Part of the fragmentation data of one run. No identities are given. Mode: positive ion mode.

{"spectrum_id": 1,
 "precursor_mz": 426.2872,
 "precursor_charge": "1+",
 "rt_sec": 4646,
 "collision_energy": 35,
 "productMz": [408.365,366.682,336.203,159.100,385.049,202.891,409.296,379.425,402.476,338.691,385.764,261.282,383.931,390.254,348.236,359.021,177.152,349.343,284.068],
 "abundance": [100.0,37.8,35.8,31.2,22.9,19.2,16.6,15.1,14.0,13.6,10.5,10.2,8.9,8.4,6.7,6.1,6.0,5.4,3.6]}

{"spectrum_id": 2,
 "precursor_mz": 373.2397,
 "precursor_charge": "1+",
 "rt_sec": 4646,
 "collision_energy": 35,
 "productMz": [355.234,337.202,279.253,281.284,356.094,301.132,319.272,327.094,342.210,155.032,299.266,329.221,205.060,265.130,243.147,368.138,116.891,201.033,289.105,271.109],
 "abundance": [100.0,15.6,12.8,8.7,7.8,4.4,3.6,3.4,3.4,2.9,2.7,2.7,2.6,2.4,2.3,2.3,2.2,2.2,2.2,2.1]}

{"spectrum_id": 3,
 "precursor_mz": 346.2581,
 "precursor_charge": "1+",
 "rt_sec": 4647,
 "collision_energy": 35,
 "productMz": [310.827,329.286,179.062,233.247,257.249,315.126,253.217,152.891,185.998,174.985,211.227,297.097,293.307,273.338,218.057,173.976,194.169,241.136,213.118,228.152,287.951,191.116],
 "abundance": [100.0,50.0,35.3,33.4,31.6,26.1,24.7,21.1,18.2,18.1,17.8,17.4,17.2,15.9,13.4,12.5,12.1,11.7,11.1,10.9,10.6,10.4]}

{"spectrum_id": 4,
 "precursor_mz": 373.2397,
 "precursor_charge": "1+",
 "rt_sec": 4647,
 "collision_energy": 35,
 "productMz": [355.143,281.339,337.337,156.971,211.168,285.026,332.088,159.068,187.194,329.215,263.295,168.998,239.191,356.192,177.025,258.150,363.759,175.060,209.261,228.879,223.195,257.056],
 "abundance": [100.0,18.4,15.8,9.3,7.8,7.0,6.9,6.4,6.2,6.0,6.0,5.8,5.2,5.0,4.6,4.1,3.7,3.7,3.4,3.3,3.2,3.1]}

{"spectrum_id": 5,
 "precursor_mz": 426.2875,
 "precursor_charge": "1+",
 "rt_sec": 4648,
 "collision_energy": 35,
 "productMz": [408.205,364.264,149.128,259.141,217.247,236.092,391.350,245.195,162.917,248.035,215.127,129.090,368.063,339.282,330.212,352.266,219.186,390.328,271.211,409.340,181.208,261.279],
 "abundance": [100.0,28.4,21.8,19.3,18.3,17.9,15.0,14.1,9.8,9.1,8.8,8.3,7.6,7.5,7.2,7.1,6.6,6.5,6.2,6.1,5.5,5.0]}

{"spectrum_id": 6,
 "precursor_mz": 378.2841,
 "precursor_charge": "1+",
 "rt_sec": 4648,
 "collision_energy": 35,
 "productMz": [360.243,361.228,343.154,144.915,127.000,165.057,328.712,318.196,171.047,254.755,152.915,253.161,136.932,203.087,205.942,130.979,121.005,169.219,275.027,241.164,280.351,141.124],
 "abundance": [100.0,63.2,29.9,24.6,24.3,21.3,19.0,16.6,13.8,12.3,11.2,9.4,8.9,8.1,8.1,7.2,6.8,6.8,6.7,6.6,6.4,5.9]}

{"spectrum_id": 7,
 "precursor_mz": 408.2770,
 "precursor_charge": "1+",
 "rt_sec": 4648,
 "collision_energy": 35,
 "productMz": [390.274,341.279,391.201,280.999,372.892,372.169,135.102,333.904,359.345,394.743,355.377,337.229,261.327,400.383,399.453,398.696,140.910,315.386,208.221,379.379,371.047,366.779],
 "abundance": [100.0,75.6,42.5,37.0,30.8,20.7,19.9,19.8,14.1,14.1,13.0,12.3,12.3,11.1,9.4,9.0,8.8,7.9,5.9,5.5,5.5,4.6]}

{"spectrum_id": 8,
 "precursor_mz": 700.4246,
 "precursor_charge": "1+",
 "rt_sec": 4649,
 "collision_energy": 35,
 "productMz": [683.337,684.400,666.354,579.378,639.209,596.173,261.283,265.087],
 "abundance": [100.0,43.3,3.8,3.8,3.1,2.8,2.7,2.7]}

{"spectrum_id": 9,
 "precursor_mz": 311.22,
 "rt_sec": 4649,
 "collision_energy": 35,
 "productMz": [293.143,275.210,252.993,205.058,229.010,283.258,169.028,211.160,251.230,213.226,209.069,265.255,293.855,232.845,269.332,270.056,152.891,197.084,194.821],
 "abundance": [100.0,23.5,10.1,6.6,6.4,5.8,3.9,3.7,3.7,3.2,3.0,3.0,2.9,2.8,2.5,2.2,2.2,2.1,2.1]}

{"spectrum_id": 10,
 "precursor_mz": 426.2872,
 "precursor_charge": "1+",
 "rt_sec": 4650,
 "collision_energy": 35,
 "productMz": [408.147,409.407,390.773,348.146,306.110,196.225,197.201,274.120,296.110,340.905,177.049,394.904,398.019,411.246,135.082],
 "abundance": [100.0,43.7,26.9,25.6,19.4,19.0,18.1,16.7,15.6,14.7,12.1,7.3,7.2,6.6,6.1]}

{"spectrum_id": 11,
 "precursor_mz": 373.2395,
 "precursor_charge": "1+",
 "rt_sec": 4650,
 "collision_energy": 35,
 "productMz": [355.225,337.400,279.326,282.823,356.217,280.984,146.939,340.715,352.806,265.039,327.223,253.231,236.981,229.108,225.217,268.319,298.262,341.919,184.028,206.131,199.099,324.180],
 "abundance": [100.0,17.5,12.1,10.0,9.2,8.8,7.9,6.4,5.7,5.6,4.7,4.1,4.1,3.8,3.8,3.7,3.6,3.6,3.1,3.0,3.0,2.9]}

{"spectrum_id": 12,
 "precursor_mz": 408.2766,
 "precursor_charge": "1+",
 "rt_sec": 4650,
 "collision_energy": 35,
 "productMz": [390.347,398.825,391.207,355.323,299.931,373.204,169.054,341.332,337.285,253.193,376.970,154.906,334.244,236.026,247.191,367.221,156.924,306.277,124.973,359.225,349.346,182.862],
 "abundance": [100.0,13.6,12.7,12.6,12.0,10.4,10.2,9.8,8.0,7.7,7.6,6.7,5.9,5.7,5.6,5.3,4.5,4.4,3.9,3.8,3.5,3.3]}

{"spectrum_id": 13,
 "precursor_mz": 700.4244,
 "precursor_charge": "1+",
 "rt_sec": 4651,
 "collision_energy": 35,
 "productMz": [683.288,684.372,665.311,639.474,353.235,579.232,580.475,445.456,221.017,677.582,492.476,491.236,265.195,576.966,312.712,401.201,225.183],
 "abundance": [100.0,39.0,5.3,3.3,3.2,3.2,3.1,2.9,2.9,2.9,2.8,2.7,2.6,2.6,2.1,2.1,2.0]}

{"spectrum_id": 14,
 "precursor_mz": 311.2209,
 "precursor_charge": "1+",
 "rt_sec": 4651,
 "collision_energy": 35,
 "productMz": [293.183,275.326,211.169,283.204,253.037,197.140,169.048,182.891,270.027,221.758,269.152,237.273,251.130,138.863,239.231],
 "abundance": [100.0,20.4,9.0,6.4,6.3,4.5,3.9,3.7,3.1,3.1,2.9,2.4,2.3,2.2,2.2]}

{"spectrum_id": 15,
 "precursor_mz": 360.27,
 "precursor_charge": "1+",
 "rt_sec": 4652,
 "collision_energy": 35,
 "productMz": [342.328,310.957,343.267,175.037,265.106,210.790,246.122,153.148,139.086,181.088,235.284,206.115,194.975,207.231,274.170,252.286,237.847,307.090,200.970,120.974,330.412,328.841],
 "abundance": [100.0,25.6,21.0,20.5,15.2,14.6,13.1,12.3,11.8,10.4,10.2,10.0,8.9,8.2,7.6,7.5,7.3,6.8,6.7,6.1,5.4,5.3]}

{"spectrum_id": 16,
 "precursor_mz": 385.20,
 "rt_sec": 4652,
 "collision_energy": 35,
 "productMz": [367.011,325.382,297.220,357.994,341.392,339.198,313.279,323.296,229.165,351.288,175.148,118.069,253.171,343.889,269.330,292.971,375.664,200.962,303.353,122.032,295.284,200.088],
 "abundance": [100.0,33.3,23.5,18.2,17.9,17.6,14.4,14.3,13.3,13.2,13.1,12.4,11.2,9.4,8.7,7.6,7.5,7.4,7.0,6.5,5.4,5.1]}

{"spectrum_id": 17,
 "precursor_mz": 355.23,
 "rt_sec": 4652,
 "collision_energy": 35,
 "productMz": [337.317,313.674,243.297,224.985,151.174,331.068,296.706],
 "abundance": [100.0,36.0,3.6,2.7,2.7,2.4,2.4]}

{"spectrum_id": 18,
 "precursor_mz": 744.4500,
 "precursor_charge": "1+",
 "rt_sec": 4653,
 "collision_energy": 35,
 "productMz": [727.324,491.399,295.216,269.248,267.173,323.398,251.247,401.209,639.036,445.170,325.346],
 "abundance": [100.0,5.6,4.6,3.9,3.7,3.5,2.9,2.6,2.2,2.0,2.0]}

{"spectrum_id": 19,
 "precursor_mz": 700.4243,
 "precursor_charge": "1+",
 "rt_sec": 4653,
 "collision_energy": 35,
 "productMz": [683.217,684.280,640.325,441.387,488.828,445.060,595.346,353.358,314.008,312.943,579.413,403.169,580.138,639.281,561.182,269.298,517.467,343.258,484.327,551.393,665.361],
 "abundance": [100.0,64.0,6.1,5.1,4.3,4.3,3.5,3.4,2.9,2.9,2.8,2.8,2.7,2.5,2.5,2.4,2.2,2.1,2.1,2.1,2.0]}

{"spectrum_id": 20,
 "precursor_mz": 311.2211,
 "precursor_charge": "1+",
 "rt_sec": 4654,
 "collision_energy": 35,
 "productMz": [293.267,253.032,275.303,211.141,239.048,153.146,267.239,143.076],
 "abundance": [100.0,10.2,7.9,5.1,4.5,2.6,2.2,2.1]}

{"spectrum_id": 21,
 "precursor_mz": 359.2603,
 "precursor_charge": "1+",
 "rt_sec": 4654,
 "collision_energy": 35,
 "productMz": [342.282,343.193,275.129,192.990,311.110,341.397,328.868,307.104,325.309,252.247,191.062,257.038,312.371,181.054,254.725,171.111,233.281,242.813,235.258,161.058,237.236,109.120],
 "abundance": [100.0,36.2,29.6,28.6,26.3,26.1,12.2,10.9,9.7,9.3,9.0,8.5,8.4,8.2,7.7,7.3,7.1,5.9,5.8,5.5,5.2,4.9]}

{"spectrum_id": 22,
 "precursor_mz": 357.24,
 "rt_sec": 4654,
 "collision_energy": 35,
 "productMz": [339.216,263.219,315.222,321.299,227.240,315.953,244.859,283.285,232.133],
 "abundance": [100.0,11.0,6.6,4.4,4.4,3.3,2.4,2.1,2.0]}

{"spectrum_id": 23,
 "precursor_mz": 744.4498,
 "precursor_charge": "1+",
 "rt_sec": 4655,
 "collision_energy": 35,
 "productMz": [727.297,623.412,595.442,397.036,715.598,341.023,535.240,359.236,370.269,353.119,230.953,590.920,308.832,429.296,447.047,735.757,400.833,440.870,708.549,559.397,380.284],
 "abundance": [100.0,14.2,10.3,7.7,5.9,5.2,5.0,4.0,3.9,3.8,3.2,3.2,3.0,3.0,2.8,2.8,2.8,2.8,2.4,2.3,2.3]}

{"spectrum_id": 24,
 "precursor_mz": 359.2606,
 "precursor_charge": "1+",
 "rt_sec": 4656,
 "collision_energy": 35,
 "productMz": [341.209,251.220,265.205,247.301,323.353,198.904],
 "abundance": [100.0,11.2,8.9,7.2,4.8,2.3]}

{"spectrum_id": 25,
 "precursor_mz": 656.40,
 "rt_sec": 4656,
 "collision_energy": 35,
 "productMz": [639.131,637.645,264.897,595.300,359.274,600.239,250.175,499.332,234.930,447.274,303.144],
 "abundance": [100.0,15.9,12.4,9.3,5.9,4.8,4.6,4.1,3.9,3.6,3.6]}

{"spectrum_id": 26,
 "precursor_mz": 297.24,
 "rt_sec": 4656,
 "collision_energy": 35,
 "productMz": [279.251,239.219,197.088,237.166,209.111,210.826,173.205,207.255],
 "abundance": [100.0,7.0,6.9,4.2,2.5,2.5,2.4,2.1]}

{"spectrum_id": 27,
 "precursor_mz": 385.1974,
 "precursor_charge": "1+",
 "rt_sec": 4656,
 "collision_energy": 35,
 "productMz": [367.330,297.315,366.432,329.136,343.680,338.936,223.141,285.240,368.167,255.243,257.180,283.248,199.992,375.873,236.849,268.969,325.155,179.877,356.038,207.151,243.027,349.239],
 "abundance": [100.0,41.7,41.4,28.6,27.0,20.7,20.3,16.8,15.6,14.6,14.2,14.0,13.1,13.0,12.2,11.8,10.8,10.5,10.3,10.0,9.7,9.3]}

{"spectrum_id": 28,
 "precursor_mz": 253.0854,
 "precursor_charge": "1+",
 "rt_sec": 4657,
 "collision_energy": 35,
 "productMz": [150.937,235.129,238.159,225.265,217.021,175.109,207.206,197.115,104.941,151.998,232.199,178.987,139.117,230.777,147.016,135.096,192.129,113.111,82.055,241.137,209.084,183.178],
 "abundance": [100.0,33.6,19.4,18.5,17.9,16.9,14.8,13.3,12.4,11.5,10.0,9.6,8.5,6.6,4.4,4.3,4.3,3.9,3.8,3.8,3.4,3.0]}

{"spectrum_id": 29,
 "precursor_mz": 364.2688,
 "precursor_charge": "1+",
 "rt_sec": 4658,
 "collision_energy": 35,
 "productMz": [346.248,304.933,347.068,151.019,350.678,323.116,327.175,163.067,329.179,332.985,127.068,328.309,133.020,259.177,293.258,344.262,175.063,251.290,153.088,207.143,165.086,201.250],
 "abundance": [100.0,49.7,42.4,18.2,15.8,15.7,13.7,13.6,12.8,12.1,12.1,11.3,10.6,9.7,8.8,8.2,7.6,6.9,6.9,6.9,6.7,6.5]}

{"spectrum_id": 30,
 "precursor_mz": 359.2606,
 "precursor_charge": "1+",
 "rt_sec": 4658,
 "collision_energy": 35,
 "productMz": [341.216,251.317,265.322,315.149,247.183,338.404],
 "abundance": [100.0,17.6,5.1,3.0,2.9,2.7]}

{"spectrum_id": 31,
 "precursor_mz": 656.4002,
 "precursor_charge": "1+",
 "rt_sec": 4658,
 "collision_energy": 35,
 "productMz": [639.466,638.834,445.115,312.940,508.581,620.885,595.237,309.080,551.234,341.010,535.256,243.115,533.236,269.114,602.959,358.912,221.215,473.286,353.021,447.168,611.386],
 "abundance": [100.0,35.0,7.0,6.5,6.0,5.7,5.6,5.6,4.8,4.4,4.2,3.8,3.5,3.4,3.1,2.9,2.9,2.9,2.7,2.5,2.4]}

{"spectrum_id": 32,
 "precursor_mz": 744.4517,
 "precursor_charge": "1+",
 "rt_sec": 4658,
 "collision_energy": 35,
 "productMz": [727.234,683.349,309.350,396.957,441.204,532.586,463.170,595.272,269.137,218.882,267.319,487.149],
 "abundance": [100.0,10.1,4.8,4.8,3.5,3.5,3.0,3.0,3.0,2.9,2.8,2.6]}

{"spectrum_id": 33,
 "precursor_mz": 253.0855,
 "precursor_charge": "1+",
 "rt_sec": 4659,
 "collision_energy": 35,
 "productMz": [151.029,235.249,225.146,207.166,217.061,130.917,151.963,238.274,106.903,211.191,109.113,128.946,183.061,133.085,231.854,175.084,123.161,186.081,141.021,199.152,223.859,221.200],
 "abundance": [100.0,63.3,48.0,40.1,30.1,25.6,25.2,21.9,16.6,15.4,15.3,13.4,12.1,9.9,9.9,9.3,8.2,8.1,7.8,7.2,7.0,6.9]}

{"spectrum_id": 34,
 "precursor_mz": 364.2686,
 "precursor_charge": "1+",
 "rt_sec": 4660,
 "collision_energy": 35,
 "productMz": [347.181,305.067,346.258,135.130,166.132,211.210,315.050,161.168,127.053,120.905,223.214,183.074,298.681,323.123,197.216,185.110,195.199,329.227,208.982,139.042,187.200,137.088],
 "abundance": [100.0,85.5,72.9,20.9,14.8,13.5,13.2,13.2,12.8,11.2,10.4,10.2,9.7,9.4,9.1,8.8,8.7,8.5,8.0,7.6,7.5,7.4]}

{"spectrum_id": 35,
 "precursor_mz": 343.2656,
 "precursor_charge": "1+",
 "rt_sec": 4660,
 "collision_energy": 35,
 "productMz": [325.337,307.322],
 "abundance": [100.0,2.2]}

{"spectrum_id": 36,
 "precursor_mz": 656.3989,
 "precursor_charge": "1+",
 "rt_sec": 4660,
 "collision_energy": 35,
 "productMz": [639.364,551.233,535.228,533.094,397.216,269.028],
 "abundance": [100.0,3.4,2.9,2.6,2.3,2.3]}

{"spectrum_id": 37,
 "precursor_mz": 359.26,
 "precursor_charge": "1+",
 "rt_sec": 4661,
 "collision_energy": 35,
 "productMz": [341.225,251.223,350.108,310.310,121.084],
 "abundance": [100.0,21.1,2.8,2.4,2.2]}

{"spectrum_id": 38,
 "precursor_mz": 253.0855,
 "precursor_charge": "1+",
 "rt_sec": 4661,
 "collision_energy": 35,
 "productMz": [151.060,235.245,217.076,225.248,238.140,133.099,207.237,149.101,122.979,244.014,226.013,193.237,181.969,195.219,126.905,185.080,233.994,232.032,205.846,209.882,167.114],
 "abundance": [100.0,79.2,27.7,25.7,8.8,7.3,7.2,6.5,6.4,6.2,5.7,5.5,5.4,4.6,3.3,3.2,3.0,2.6,2.4,2.3,2.3]}

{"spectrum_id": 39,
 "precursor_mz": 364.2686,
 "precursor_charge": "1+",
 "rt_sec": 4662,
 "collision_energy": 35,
 "productMz": [346.229,305.174,347.152,355.055,275.142,323.307,211.161,318.193,167.176,113.057,123.100,280.150,110.928,319.944,295.185,238.764,329.315,243.992,133.173,141.184,185.116,157.121],
 "abundance": [100.0,97.3,94.1,16.0,16.0,14.5,13.5,12.0,10.4,10.4,8.7,7.5,7.0,6.9,6.8,6.6,6.4,6.3,6.2,6.2,6.2,6.0]}

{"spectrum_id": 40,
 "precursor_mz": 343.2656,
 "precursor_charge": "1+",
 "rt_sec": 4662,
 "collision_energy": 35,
 "productMz": [325.294,307.247],
 "abundance": [100.0,3.1]}

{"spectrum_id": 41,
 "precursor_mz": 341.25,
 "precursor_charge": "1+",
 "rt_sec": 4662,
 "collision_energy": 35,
 "productMz": [323.229,305.242,247.282,135.091,121.047],
 "abundance": [100.0,5.6,3.5,2.9,2.4]}

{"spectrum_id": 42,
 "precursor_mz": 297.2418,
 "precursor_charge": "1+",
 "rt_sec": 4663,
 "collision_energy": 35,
 "productMz": [279.252,261.134,239.230,138.988,197.193,237.130,288.312],
 "abundance": [100.0,10.1,9.6,3.4,3.3,2.6,2.3]}

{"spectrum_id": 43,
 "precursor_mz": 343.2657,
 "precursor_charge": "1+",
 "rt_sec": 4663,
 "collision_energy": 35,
 "productMz": [325.281,307.310],
 "abundance": [100.0,2.7]}

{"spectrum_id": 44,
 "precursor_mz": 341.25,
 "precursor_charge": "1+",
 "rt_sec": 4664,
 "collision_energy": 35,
 "productMz": [323.347,247.288,135.047],
 "abundance": [100.0,4.2,2.3]}

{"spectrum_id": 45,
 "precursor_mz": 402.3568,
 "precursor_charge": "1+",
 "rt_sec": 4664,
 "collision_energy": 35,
 "productMz": [385.315,352.951,127.153,243.065,357.308,303.159,154.925,246.226,319.222,327.828,371.316,366.184,314.361,270.981],
 "abundance": [100.0,35.4,32.7,27.8,21.5,20.3,13.5,13.1,11.1,10.2,8.3,6.6,4.8,4.2]}

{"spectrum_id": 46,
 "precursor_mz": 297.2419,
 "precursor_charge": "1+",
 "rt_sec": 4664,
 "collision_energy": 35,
 "productMz": [279.179,239.293,261.197,209.079,197.195,211.125],
 "abundance": [100.0,9.4,6.0,3.7,3.0,2.3]}

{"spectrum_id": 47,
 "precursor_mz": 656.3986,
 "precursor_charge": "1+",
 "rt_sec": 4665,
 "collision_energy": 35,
 "productMz": [640.313,639.173,563.263,534.495,419.240,425.259,630.681,353.668,596.206,473.411,265.083],
 "abundance": [100.0,14.8,5.4,4.5,4.0,3.9,3.5,3.4,2.4,2.3,2.2]}

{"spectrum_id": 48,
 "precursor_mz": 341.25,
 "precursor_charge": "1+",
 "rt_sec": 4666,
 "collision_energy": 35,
 "productMz": [323.340,247.228,231.098],
 "abundance": [100.0,8.4,2.6]}

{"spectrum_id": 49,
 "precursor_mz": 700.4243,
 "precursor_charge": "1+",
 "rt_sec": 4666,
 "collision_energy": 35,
 "productMz": [683.239,489.250,579.286,595.444,423.341,311.203,268.911,429.460,527.062,251.188,404.977,684.027,313.077,309.139,401.314,357.019,664.271,639.224],
 "abundance": [100.0,9.9,8.2,8.2,6.5,6.1,5.9,5.2,5.0,3.9,3.7,3.6,2.9,2.7,2.7,2.5,2.2,2.1]}

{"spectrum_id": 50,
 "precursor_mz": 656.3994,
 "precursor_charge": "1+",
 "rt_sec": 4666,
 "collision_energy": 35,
 "productMz": [640.168,639.089,561.980,640.784,622.104,618.787,571.182,419.241,551.928,309.034,447.475,313.220,425.684,407.469,464.282,210.128,396.956,533.050,353.156,535.964,446.265,265.095],
 "abundance": [100.0,39.0,10.5,8.3,8.1,7.6,7.1,6.9,6.1,5.0,5.0,4.1,4.1,2.9,2.8,2.8,2.8,2.7,2.6,2.5,2.5,2.4]}

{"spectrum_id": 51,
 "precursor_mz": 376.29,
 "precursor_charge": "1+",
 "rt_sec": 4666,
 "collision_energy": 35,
 "productMz": [341.205,358.170,359.111,145.100,249.218,313.213,308.995,229.951,156.941,371.662,263.294,344.882,226.898,269.281,163.149,267.303,235.177,134.935,230.905,335.264,159.166,191.807],
 "abundance": [100.0,91.2,83.3,26.9,22.5,17.3,17.0,16.9,15.6,14.2,14.0,13.1,11.5,11.3,10.1,9.8,9.3,8.8,8.2,8.1,7.5,7.5]}

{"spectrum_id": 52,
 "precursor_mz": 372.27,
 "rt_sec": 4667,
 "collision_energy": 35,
 "productMz": [354.255,336.315,279.324,297.321,355.328,261.213],
 "abundance": [100.0,15.9,10.7,5.8,4.9,3.6]}

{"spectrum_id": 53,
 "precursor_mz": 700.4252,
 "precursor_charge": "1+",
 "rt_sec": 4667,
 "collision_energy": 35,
 "productMz": [683.311,401.185,682.685,269.217,579.210,313.084,397.397,357.132],
 "abundance": [100.0,8.2,7.5,5.1,4.7,3.8,3.3,2.1]}

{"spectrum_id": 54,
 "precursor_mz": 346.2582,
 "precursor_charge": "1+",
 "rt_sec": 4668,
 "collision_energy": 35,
 "productMz": [328.151,311.048,293.233,275.219,329.002,294.797,309.921,240.953,327.168,279.287,288.279,315.158,209.072,225.103,210.944,261.136,237.257,185.157,168.846,149.171,175.052,141.049],
 "abundance": [100.0,72.3,57.0,54.8,52.0,48.6,35.2,32.7,30.1,26.4,25.8,21.7,19.1,16.5,16.3,14.8,14.7,14.4,14.4,14.3,14.3,14.0]}

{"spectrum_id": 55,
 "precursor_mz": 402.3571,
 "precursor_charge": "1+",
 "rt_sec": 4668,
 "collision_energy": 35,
 "productMz": [385.215,366.719,181.216,314.318,353.338,393.387,356.986,325.920,361.291,301.063,351.314,321.401,357.703,340.183,343.371,224.118,204.167,355.376,389.935,288.349,339.099,289.054],
 "abundance": [100.0,33.7,20.9,20.4,20.4,17.3,14.4,13.6,9.8,8.7,8.6,8.2,7.8,7.4,7.1,5.9,5.7,5.4,4.7,4.4,3.9,3.8]}

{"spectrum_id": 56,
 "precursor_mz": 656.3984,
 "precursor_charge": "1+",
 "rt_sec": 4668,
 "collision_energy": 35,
 "productMz": [640.301,639.160,621.536,312.955,446.017,460.119,445.048,595.663,508.605,552.536,402.095,315.376,353.208],
 "abundance": [100.0,52.9,4.9,4.4,4.4,3.6,3.2,2.9,2.6,2.4,2.2,2.2,2.0]}

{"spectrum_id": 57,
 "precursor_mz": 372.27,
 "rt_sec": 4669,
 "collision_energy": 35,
 "productMz": [354.213,336.211,279.266,297.239,261.281,355.133,323.160,142.077],
 "abundance": [100.0,23.2,8.1,6.0,5.1,2.6,2.4,2.0]}

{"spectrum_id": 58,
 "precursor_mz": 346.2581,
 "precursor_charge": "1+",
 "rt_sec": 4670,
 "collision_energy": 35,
 "productMz": [328.327,310.354,275.307,295.023,329.111,249.149,311.126,315.686,251.171,267.319,216.838,293.244,297.236,237.081,223.226,279.249,113.021,209.225,305.006,239.130,159.048,191.081],
 "abundance": [100.0,74.8,64.0,54.4,50.9,21.7,21.3,21.2,17.8,17.5,16.7,15.4,15.1,13.6,12.3,11.8,11.7,11.6,10.7,9.8,9.7,9.1]}

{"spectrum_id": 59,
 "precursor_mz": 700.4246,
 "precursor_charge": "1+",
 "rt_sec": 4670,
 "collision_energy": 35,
 "productMz": [683.372,579.269,686.266,489.200,638.640,269.319,533.697,665.079,284.267,313.391],
 "abundance": [100.0,5.1,4.9,4.5,4.1,4.0,3.2,2.7,2.4,2.1]}

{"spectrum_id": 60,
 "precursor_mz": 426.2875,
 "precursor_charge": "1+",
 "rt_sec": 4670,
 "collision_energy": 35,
 "productMz": [408.242,409.291,339.195,259.008,344.890],
 "abundance": [100.0,59.1,26.6,25.8,12.4]}

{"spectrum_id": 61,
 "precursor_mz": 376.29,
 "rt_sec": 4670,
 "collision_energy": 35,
 "productMz": [359.283,341.354,326.983,267.124,309.353,227.199,299.012,301.172,320.681,149.114,242.955,325.185,241.048,169.208,223.070,210.983,256.016,357.359,213.134,312.883,135.040,172.048],
 "abundance": [100.0,75.8,40.2,20.4,17.9,12.3,11.9,10.6,10.3,10.3,7.7,7.7,7.5,7.0,6.1,5.3,5.1,4.9,4.6,4.2,3.7,3.7]}

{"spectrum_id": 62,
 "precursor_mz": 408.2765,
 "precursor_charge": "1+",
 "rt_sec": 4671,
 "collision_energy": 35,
 "productMz": [391.275,399.385,171.176,367.112,271.331,243.110,297.223,352.369,277.299,359.277,364.224,250.967,256.978,294.833,265.077,341.081,346.288,374.141,261.212,323.316,197.071,281.055],
 "abundance": [100.0,40.3,23.9,23.6,18.3,17.8,17.4,15.9,15.5,15.5,15.4,15.4,13.7,13.6,13.4,12.8,12.3,11.2,11.1,10.5,10.0,9.8]}

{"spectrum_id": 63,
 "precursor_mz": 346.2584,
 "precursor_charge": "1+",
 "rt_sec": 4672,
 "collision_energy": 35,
 "productMz": [328.291,293.310,329.121,310.286,297.026,295.091,191.042,286.732,279.231,162.843,311.280,235.293,132.935,326.217,251.262,253.092,199.000,182.916,105.077,205.027,237.076,177.031],
 "abundance": [100.0,56.4,52.7,37.3,23.7,23.5,22.5,21.6,21.0,19.1,17.2,15.3,15.2,14.5,14.3,14.1,12.9,12.5,11.7,10.6,10.2,9.4]}

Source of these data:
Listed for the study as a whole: food metagenome, blank sample
Instrument: LTQ-FT (Thermo Fisher Scientific)
Sample: organism: food metagenome; food: Yogurt
Study: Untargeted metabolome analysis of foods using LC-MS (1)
